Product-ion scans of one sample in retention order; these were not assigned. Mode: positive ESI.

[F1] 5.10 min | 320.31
m_z <- c(55.0549, 56.0502, 57.0705, 60.0450, 61.0484, 62.0493, 69.0704, 74.0605, 81.0701, 83.0857, 95.0858, 96.0893, 97.1015, 253.2713, 265.2722, 271.2827, 283.2820, 284.2851, 301.2930)
ab <- c(3, 5, 4, 100, 13, 2, 4, 3, 2, 3, 4, 2, 2, 3, 5, 6, 16, 3, 6)

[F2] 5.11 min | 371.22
m_z <- c(81.0703, 109.1014, 165.0545, 166.0581, 189.1629, 216.0652, 217.0686, 268.2631, 269.2658)
ab <- c(4, 4, 100, 4, 3, 28, 5, 83, 4)

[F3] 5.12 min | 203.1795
m_z <- c(55.0548, 67.0547, 69.0704, 81.0702, 83.0858, 84.9601, 91.0546, 93.0700, 95.0858, 105.0701, 107.0858, 109.1014, 116.9516, 119.0856, 120.0889, 121.1012, 123.1169, 124.1200, 133.1011, 134.9623, 135.1167, 145.1003, 147.1166, 148.1205, 161.1321, 175.1480, 180.9838, 203.1793)
ab <- c(4, 8, 17, 39, 8, 22, 4, 23, 55, 62, 34, 97, 5, 90, 2, 23, 92, 5, 41, 3, 3, 3, 100, 3, 24, 4, 3, 93)

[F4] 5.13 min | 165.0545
m_z <- c(72.9376, 74.9379, 81.0703, 84.9459, 90.9479, 95.0859, 100.0245, 102.9565, 109.0651, 113.9638, 114.9661, 115.9642, 116.9720, 120.0807, 123.9546, 131.9742, 133.9745, 135.1040, 137.0596, 142.9666, 163.0388, 165.0545)
ab <- c(11, 2, 3, 2, 5, 2, 2, 3, 4, 34, 3, 85, 25, 2, 2, 8, 13, 2, 3, 14, 44, 100)

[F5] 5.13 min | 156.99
m_z <- c(72.9376, 74.9380, 78.9975, 92.9484, 97.0079, 106.9921, 110.0715, 115.9642, 116.9730, 125.0025, 133.9745)
ab <- c(2, 29, 3, 10, 6, 14, 2, 100, 2, 18, 21)

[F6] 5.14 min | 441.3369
m_z <- c(57.0706, 63.9751, 67.0549, 69.0704, 81.0703, 83.0859, 85.0653, 95.0858, 107.0858, 109.1013, 121.1011, 123.1169, 133.1011, 135.1169, 137.1324, 147.1169, 149.1325, 159.1168, 161.1324, 173.1325, 177.1273, 185.1316, 187.1480, 191.1794, 199.1486, 215.1431, 223.1321, 227.1787)
ab <- c(10, 9, 9, 15, 64, 14, 9, 100, 18, 44, 17, 42, 8, 18, 95, 10, 16, 10, 11, 10, 10, 9, 12, 9, 10, 17, 11, 10)

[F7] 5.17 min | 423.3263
m_z <- c(69.0704, 81.0703, 93.0702, 95.0858, 105.0700, 107.0858, 109.1014, 119.0856, 121.1013, 123.1169, 133.1011, 135.1169, 137.1325, 145.1010, 147.1166, 149.1323, 159.1166, 161.1323, 173.1322, 175.1479, 185.1324, 187.1479, 189.1635, 191.1792, 203.1793, 213.1637, 377.3202, 423.3242)
ab <- c(31, 56, 23, 100, 39, 51, 83, 47, 46, 50, 59, 40, 33, 33, 41, 41, 34, 42, 36, 34, 30, 73, 35, 26, 24, 36, 52, 31)

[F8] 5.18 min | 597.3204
m_z <- c(64.0903, 64.0941, 116.9723, 311.0788, 323.0789, 478.2489, 479.2498, 497.2192, 498.2271, 499.2328, 513.2510, 514.2565, 515.2209, 531.2619, 532.2651, 533.2735)
ab <- c(6, 4, 3, 7, 4, 16, 5, 32, 23, 3, 55, 5, 10, 100, 13, 7)

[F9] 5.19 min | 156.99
m_z <- c(74.9380, 78.9975, 92.9484, 97.0079, 106.9922, 110.0716, 113.9638, 115.9642, 116.9724, 125.0025, 133.9746)
ab <- c(33, 3, 11, 6, 15, 2, 2, 100, 2, 20, 21)

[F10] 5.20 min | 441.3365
m_z <- c(57.0704, 64.0976, 67.0547, 69.0704, 81.0703, 83.0860, 85.0650, 95.0859, 97.1015, 107.0859, 109.1014, 119.0856, 121.1015, 123.1169, 133.1016, 135.1169, 137.1324, 147.1165, 149.1324, 159.1167, 173.1322, 177.1273, 185.1325, 187.1480, 199.1475, 215.1432, 223.1324, 227.1793)
ab <- c(9, 25, 9, 8, 64, 13, 12, 100, 9, 15, 42, 9, 19, 40, 13, 17, 93, 11, 8, 14, 11, 10, 13, 11, 13, 16, 10, 10)

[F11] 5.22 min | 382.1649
m_z <- c(81.0703, 93.0701, 95.0857, 107.0856, 109.0648, 121.1012, 125.0597, 149.0959, 167.1065, 216.0653, 217.0683, 382.1645)
ab <- c(13, 3, 5, 4, 6, 5, 14, 8, 39, 100, 6, 59)

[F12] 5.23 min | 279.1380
m_z <- c(67.0548, 81.0702, 95.0860, 109.1013, 149.0232, 222.1040, 233.1331, 235.1125, 236.1191, 237.1279, 246.1040, 249.0907, 250.0986, 251.1426, 261.1274, 264.1142, 265.1174, 279.1377)
ab <- c(4, 4, 3, 3, 16, 3, 3, 4, 11, 5, 8, 10, 7, 11, 13, 100, 8, 21)

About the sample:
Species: Euphorbiaceae
Instrument: Q-Exactive Plus
Preparation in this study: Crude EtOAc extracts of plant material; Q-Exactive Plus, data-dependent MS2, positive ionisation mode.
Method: Q-Exactive Plus, ddMS2, positive mode
Material: plant crude extract
Extract: ethyl acetate
Setting: New Caledonia
Study: New Caledonian Euphorbiaceae part1
Repository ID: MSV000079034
